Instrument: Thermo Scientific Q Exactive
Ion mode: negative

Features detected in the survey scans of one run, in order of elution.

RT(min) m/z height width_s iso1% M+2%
12.66 371.893 1.6e4 83 - -
12.67 247.937 2.8e4 92 - -
12.68 101.006 1.7e4 131 - -
12.70 146.908 8.8e4 8 - -
12.71 206.950 2.1e4 133 - -
12.72 147.024 7.7e4 7 - -
12.72 121.073 2.0e4 7 - -
12.72 155.064 1.8e4 7 - -
12.74 141.069 1.0e5 2 - -
12.74 334.933 2.8e4 82 - -
12.75 292.923 4.1e4 83 - -
12.80 228.931 7.2e4 140 - -
12.80 200.933 1.6e4 9 - -
12.81 140.962 1.0e5 4 - -
12.81 146.908 8.7e4 3 - -
12.81 173.081 2.7e4 11 - -
12.81 154.940 1.9e4 21 - -
12.82 141.070 1.0e5 6 - -
12.82 159.009 2.3e4 87 - -
12.84 309.039 8.3e4 10 10 -
12.84 294.903 3.2e4 139 - -
12.84 331.021 1.6e4 9 - -
12.85 166.998 2.8e4 7 - -
12.88 123.008 2.3e4 11 - -
12.88 141.071 1.0e5 4 - -
12.89 188.939 6.2e4 112 - -
12.90 140.963 1.1e5 4 - -
12.90 146.909 8.7e4 4 - -
12.90 141.069 8.6e4 2 - -
12.92 225.994 3.6e4 167 - -
12.93 146.910 5.9e4 2 - -
12.94 141.070 1.2e5 6 - -
12.94 145.970 7.0e4 128 - -
12.94 212.067 1.8e4 8 - -
12.96 140.963 1.2e5 2 - -
12.96 146.908 8.3e4 3 - -
12.99 310.935 4.6e4 135 - -
13.00 77.013 1.7e4 35 - -
13.01 334.896 2.0e4 129 - -
13.01 121.073 2.1e4 14 - -
13.04 270.942 9.6e4 142 - -
13.04 241.046 2.7e4 15 - -
13.04 376.906 2.0e4 85 - -
13.07 146.910 6.8e4 14 - -
13.07 120.988 2.5e4 13 - -
13.07 126.860 2.4e4 13 - -
13.07 74.988 2.0e4 13 - -
13.10 147.023 7.4e4 19 - -
13.10 392.937 1.6e4 66 - -
13.13 122.024 3.9e4 9 - -
13.16 84.028 3.3e4 103 - -
13.16 125.900 1.6e4 12 - -
13.19 238.994 1.6e4 45 - -
13.21 80.917 3.0e4 58 - -
13.21 144.975 2.6e4 73 - -
13.21 302.947 2.3e4 66 - -
13.21 293.045 2.1e4 17 - -
13.21 157.976 1.7e4 98 - -
13.24 141.069 1.2e5 9 - -
13.24 201.113 3.0e4 29 - -
13.24 78.919 2.6e4 74 - -
13.24 127.996 2.1e4 59 - -
13.27 278.986 1.7e4 36 - -
13.27 469.028 1.7e4 48 - -
13.30 328.984 6.2e4 69 - -
13.30 285.026 4.0e4 60 - -
13.30 410.987 3.0e4 61 - -
13.30 552.998 2.4e4 50 - -
13.30 225.051 2.4e4 15 - -
13.30 388.992 2.1e4 43 - -
13.30 344.958 2.0e4 60 - -
13.30 450.009 2.0e4 57 - -
13.30 224.023 1.7e4 50 - -
13.30 167.997 1.6e4 33 - -
13.33 286.973 8.8e4 123 - -
13.33 243.062 8.5e4 10 - -
13.33 352.945 4.3e4 101 - -
13.33 161.045 3.1e4 62 - -
13.33 463.009 2.3e4 60 - -
13.33 297.243 1.8e4 31 - -
13.36 263.012 6.9e4 69 - -
13.36 171.020 3.4e4 83 - -
13.36 324.050 1.7e4 22 - -
13.39 218.006 3.6e4 60 - -
13.39 157.050 3.2e4 107 - -
13.39 405.024 3.0e4 54 - -
13.39 124.004 2.4e4 70 - -
13.39 213.149 1.6e4 187 - -
13.41 123.902 4.8e4 102 - -
13.41 200.934 4.1e4 35 - -
13.41 120.986 3.0e4 44 - -
13.41 74.987 2.8e4 42 - -
13.41 157.035 2.7e4 68 - -
13.41 77.015 2.6e4 48 - -
13.41 138.970 2.4e4 10 - -
13.41 448.036 2.1e4 46 - -
13.41 125.900 1.8e4 12 - -
13.41 237.992 1.7e4 69 - -
13.41 434.948 1.6e4 62 - -
13.41 130.060 1.5e4 64 - -
